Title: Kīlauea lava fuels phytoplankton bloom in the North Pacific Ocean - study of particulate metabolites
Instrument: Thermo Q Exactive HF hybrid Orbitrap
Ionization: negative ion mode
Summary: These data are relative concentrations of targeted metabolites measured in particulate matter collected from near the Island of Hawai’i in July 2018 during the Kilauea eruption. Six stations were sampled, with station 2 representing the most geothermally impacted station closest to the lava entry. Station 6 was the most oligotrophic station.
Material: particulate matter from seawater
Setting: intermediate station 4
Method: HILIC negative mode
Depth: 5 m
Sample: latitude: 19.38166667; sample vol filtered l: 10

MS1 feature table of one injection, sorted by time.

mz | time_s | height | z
281.249 | 301 | 1.0e5 | -
187.061 | 301 | 7.6e4 | -
239.107 | 301 | 4.9e4 | -
239.113 | 302 | 5.4e4 | -
61.003 | 303 | 1.7e5 | -
129.091 | 303 | 7.4e4 | -
217.836 | 305 | 2.0e5 | -
438.808 | 305 | 1.7e5 | -
440.806 | 306 | 7.6e4 | -
378.848 | 306 | 7.3e4 | -
137.027 | 306 | 7.2e4 | -
226.801 | 307 | 1.6e5 | -
300.871 | 307 | 1.6e5 | -
443.644 | 307 | 1.5e5 | -
227.732 | 308 | 1.1e5 | -
98.024 | 309 | 5.0e4 | -
60.979 | 310 | 1.0e5 | -
224.803 | 311 | 2.1e5 | -
61.027 | 311 | 2.1e5 | -
251.032 | 311 | 8.8e4 | -
129.055 | 311 | 7.4e4 | -
251.823 | 311 | 6.5e4 | -
134.894 | 311 | 5.6e4 | -
72.992 | 312 | 1.9e5 | -
428.837 | 312 | 1.2e5 | -
61.037 | 312 | 8.9e4 | -
63.991 | 313 | 2.0e5 | -
60.974 | 313 | 1.0e5 | -
60.869 | 314 | 3.0e5 | -
313.931 | 314 | 2.7e5 | -
62.984 | 314 | 1.3e5 | -
61.009 | 315 | 1.1e5 | -
273.076 | 316 | 3.0e5 | -
107.035 | 316 | 2.0e5 | -
61.017 | 316 | 1.2e5 | -
60.967 | 317 | 9.4e4 | -
239.113 | 317 | 7.3e4 | -
64.000 | 318 | 7.6e4 | -
167.053 | 319 | 6.7e4 | -
214.080 | 321 | 2.6e5 | -
348.870 | 321 | 8.6e4 | -
281.249 | 321 | 8.1e4 | -
112.998 | 321 | 6.8e4 | -
152.038 | 322 | 1.5e5 | -
338.910 | 322 | 9.8e4 | -
206.046 | 322 | 8.9e4 | -
227.729 | 323 | 1.2e5 | -
222.970 | 323 | 9.0e4 | -
105.935 | 325 | 5.9e4 | -
157.012 | 325 | 5.7e4 | -
64.000 | 326 | 9.3e4 | -
243.160 | 326 | 6.8e4 | -
61.004 | 327 | 1.2e5 | -
227.731 | 327 | 8.6e4 | -
134.046 | 329 | 1.2e5 | -
60.974 | 329 | 1.0e5 | -
117.091 | 329 | 7.2e4 | -
166.017 | 330 | 1.1e5 | -
233.924 | 330 | 6.8e4 | -
233.154 | 330 | 6.7e4 | -
211.282 | 331 | 8.4e4 | -
61.027 | 332 | 1.8e5 | -
178.080 | 332 | 1.7e5 | -
238.109 | 332 | 1.2e5 | -
260.129 | 332 | 6.4e4 | -
109.040 | 333 | 1.7e5 | -
193.066 | 333 | 1.3e5 | -
137.940 | 333 | 1.1e5 | -
192.911 | 333 | 6.3e4 | -
325.184 | 334 | 6.7e4 | -
135.097 | 335 | 2.8e5 | -
343.064 | 335 | 7.4e4 | -
88.003 | 335 | 6.4e4 | -
256.236 | 336 | 2.9e5 | -
411.090 | 336 | 1.9e5 | -
136.039 | 336 | 1.2e5 | -
60.957 | 337 | 1.5e5 | -
265.148 | 337 | 1.2e5 | -
280.265 | 337 | 1.1e5 | -
157.991 | 337 | 7.8e4 | -
180.094 | 337 | 3.6e5 | -
390.176 | 337 | 2.0e5 | -
227.730 | 338 | 1.1e5 | -
167.053 | 338 | 7.0e4 | -
215.092 | 339 | 1.5e5 | -
61.017 | 339 | 1.3e5 | -
250.145 | 340 | 1.0e5 | -
306.058 | 340 | 9.2e4 | -
134.894 | 340 | 5.0e4 | -
220.998 | 341 | 1.7e5 | -
325.185 | 341 | 7.5e4 | -
61.115 | 342 | 3.5e5 | -
214.080 | 342 | 2.5e5 | -
117.928 | 342 | 2.2e5 | -
61.027 | 342 | 1.9e5 | -
124.990 | 342 | 7.9e4 | -
156.996 | 342 | 6.6e4 | -
281.036 | 342 | 6.6e4 | -
211.282 | 342 | 5.8e4 | -
99.925 | 343 | 1.1e5 | -
